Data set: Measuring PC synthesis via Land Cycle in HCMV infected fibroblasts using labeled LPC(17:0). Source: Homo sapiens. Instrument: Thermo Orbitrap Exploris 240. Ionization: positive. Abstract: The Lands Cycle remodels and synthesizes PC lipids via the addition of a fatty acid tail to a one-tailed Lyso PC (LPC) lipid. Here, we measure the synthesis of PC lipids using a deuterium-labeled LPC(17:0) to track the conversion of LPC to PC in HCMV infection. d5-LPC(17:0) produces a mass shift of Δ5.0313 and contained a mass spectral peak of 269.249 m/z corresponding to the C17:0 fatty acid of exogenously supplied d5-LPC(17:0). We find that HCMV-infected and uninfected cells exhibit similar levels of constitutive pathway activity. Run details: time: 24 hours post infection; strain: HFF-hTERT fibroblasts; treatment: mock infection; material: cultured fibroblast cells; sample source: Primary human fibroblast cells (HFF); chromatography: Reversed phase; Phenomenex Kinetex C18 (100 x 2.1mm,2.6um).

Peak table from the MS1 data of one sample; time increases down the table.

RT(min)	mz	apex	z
8.66	710.7138	2.1e5	1
8.66	464.3734	8.6e4	-
8.67	913.8179	1.0e6	1
8.67	794.6864	8.7e5	1
8.67	826.6679	6.6e5	-
8.67	766.6741	5.1e5	-
8.67	878.6887	2.3e5	1
8.67	973.6569	2.3e5	-
8.67	632.6337	2.2e5	1
8.67	780.6889	2.1e5	-
8.67	902.6650	2.0e5	1
8.67	877.6895	1.6e5	-
8.67	650.6450	1.1e5	-
8.67	871.7704	1.0e5	-
8.67	964.6343	9.5e4	-
8.68	687.5346	1.8e5	1
8.68	686.5726	1.3e5	-
8.68	1035.6279	1.2e5	1
8.68	968.6438	9.1e4	-
8.68	1041.6450	8.0e4	-
8.69	905.6693	9.7e5	1
8.69	838.1835	4.2e5	1
8.69	692.6554	1.9e5	1
8.69	682.5778	1.7e5	1
8.69	899.8025	1.3e5	1
8.69	1455.2176	1.1e5	1
8.69	724.6270	8.5e4	-
8.70	698.2552	7.7e5	-
8.70	735.7342	6.7e5	1
8.70	520.5087	5.9e5	1
8.70	699.2558	5.6e5	1
8.70	656.5973	5.0e5	1
8.70	659.5011	4.7e5	1
8.70	621.5450	3.5e5	1
8.70	665.5828	3.4e5	1
8.70	895.6421	2.6e5	1
8.70	899.6524	2.4e5	1
8.70	767.6767	2.2e5	-
8.70	874.6538	1.9e5	1
8.70	695.6378	1.7e5	-
8.70	974.6602	1.6e5	-
8.70	427.3272	1.6e5	2
8.70	871.6828	1.5e5	2
8.70	660.6123	1.4e5	-
8.70	881.6844	1.4e5	-
8.70	752.6568	1.2e5	-
8.70	765.6768	1.0e5	-
8.70	920.7009	1.0e5	-
8.70	355.0699	9.9e4	-
8.70	1458.2220	9.7e4	1
8.70	713.5872	8.8e4	-
8.70	733.6522	8.1e4	-
8.71	711.5143	2.2e5	1
8.71	967.6396	1.7e5	-
8.72	730.6134	8.3e5	1
8.72	860.6957	7.5e5	1
8.72	838.7142	6.0e5	1
8.72	1264.0651	3.5e5	1
8.72	922.6600	2.4e5	1
8.72	806.6032	2.2e5	1
8.72	605.5117	1.9e5	1
8.72	853.6542	1.9e5	-
8.72	721.7185	1.3e5	-
8.72	716.6407	1.3e5	-
8.72	736.5737	1.1e5	-
8.72	932.6883	8.9e4	-
8.73	662.5720	9.8e5	1
8.73	680.6190	8.3e5	1
8.73	784.6213	6.4e5	1
8.73	746.6659	5.9e5	1
8.73	667.5273	4.9e5	1
8.73	856.6789	4.5e5	1
8.73	565.5189	4.4e5	1
8.73	776.6530	3.7e5	1
8.73	918.6949	3.3e5	1
8.73	694.7185	3.2e5	1
8.73	694.6346	3.1e5	-
8.73	341.3051	2.1e5	-
8.73	732.6495	2.1e5	-
8.73	720.6505	1.8e5	-
8.73	600.5562	1.6e5	1
8.73	680.7027	1.5e5	-
8.73	652.5879	1.3e5	-
8.73	892.7605	1.2e5	-
8.73	630.4788	8.2e4	-
8.73	810.6815	7.6e4	-
8.73	783.5718	7.5e4	-
8.74	863.6979	8.3e5	1
8.74	684.6500	2.9e5	1
8.74	808.6667	1.5e5	1
8.74	592.4631	1.5e5	-
8.74	521.3667	9.0e4	-
8.74	773.7502	8.7e4	-
8.75	672.6291	2.0e5	1
8.75	931.6842	1.6e5	-
8.75	654.6185	1.1e5	1
8.75	828.5838	1.1e5	-
8.75	424.2177	7.8e4	-
8.76	694.6110	8.3e4	-
8.77	662.6449	1.2e5	1
